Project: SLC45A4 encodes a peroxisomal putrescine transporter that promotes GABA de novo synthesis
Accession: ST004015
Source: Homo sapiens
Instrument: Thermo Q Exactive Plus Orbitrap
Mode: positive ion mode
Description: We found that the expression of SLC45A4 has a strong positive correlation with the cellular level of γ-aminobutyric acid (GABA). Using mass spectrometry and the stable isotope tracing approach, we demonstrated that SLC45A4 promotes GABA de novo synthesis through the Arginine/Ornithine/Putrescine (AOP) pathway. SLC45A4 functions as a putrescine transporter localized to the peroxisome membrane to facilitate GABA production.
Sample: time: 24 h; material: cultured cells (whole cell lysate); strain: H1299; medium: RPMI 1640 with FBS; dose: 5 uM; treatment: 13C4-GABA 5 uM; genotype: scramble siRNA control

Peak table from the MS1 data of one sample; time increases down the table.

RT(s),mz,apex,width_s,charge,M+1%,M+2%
391,629.942,1.0e5,2,-,-,-
391,168.147,8.3e4,2,-,-,-
392,779.916,2.2e5,3,-,-,-
392,617.962,1.9e5,2,-,-,-
392,492.907,1.9e5,3,-,-,-
392,510.936,1.8e5,2,-,-,-
392,809.438,1.7e5,4,-,-,-
392,535.959,1.6e5,3,-,-,-
392,551.937,1.6e5,2,-,-,-
392,943.921,1.6e5,2,-,-,-
392,410.041,1.2e5,3,-,-,-
392,543.940,1.1e5,3,-,-,-
392,188.953,8.3e4,4,-,-,-
392,738.914,3.0e5,4,-,-,-
392,612.984,2.6e5,7,-,-,-
392,686.434,2.4e5,2,-,-,-
392,902.919,2.4e5,4,-,-,-
392,820.916,2.3e5,2,-,-,-
392,556.992,2.3e5,3,-,-,-
392,527.974,2.2e5,4,-,-,-
392,554.942,2.0e5,3,-,-,-
392,541.950,1.9e5,5,-,-,-
392,413.007,1.9e5,9,-,-,-
392,810.916,1.7e5,2,-,-,-
392,787.957,1.6e5,3,-,-,-
392,368.973,1.5e5,6,-,-,-
392,762.982,1.5e5,3,-,-,-
392,739.021,1.3e5,2,-,-,-
392,587.956,1.0e5,2,-,-,-
392,510.448,2.9e5,15,-,-,-
392,861.918,1.9e5,2,-,-,-
392,408.308,1.7e5,5,-,-,-
392,694.985,1.6e5,3,-,-,-
392,546.954,1.4e5,3,-,-,-
392,625.942,1.3e5,2,-,-,-
392,502.939,1.2e5,2,-,-,-
392,751.961,1.2e5,2,-,-,-
392,891.440,1.2e5,3,-,-,-
392,973.444,1.1e5,3,-,-,-
392,636.944,1.1e5,3,-,-,-
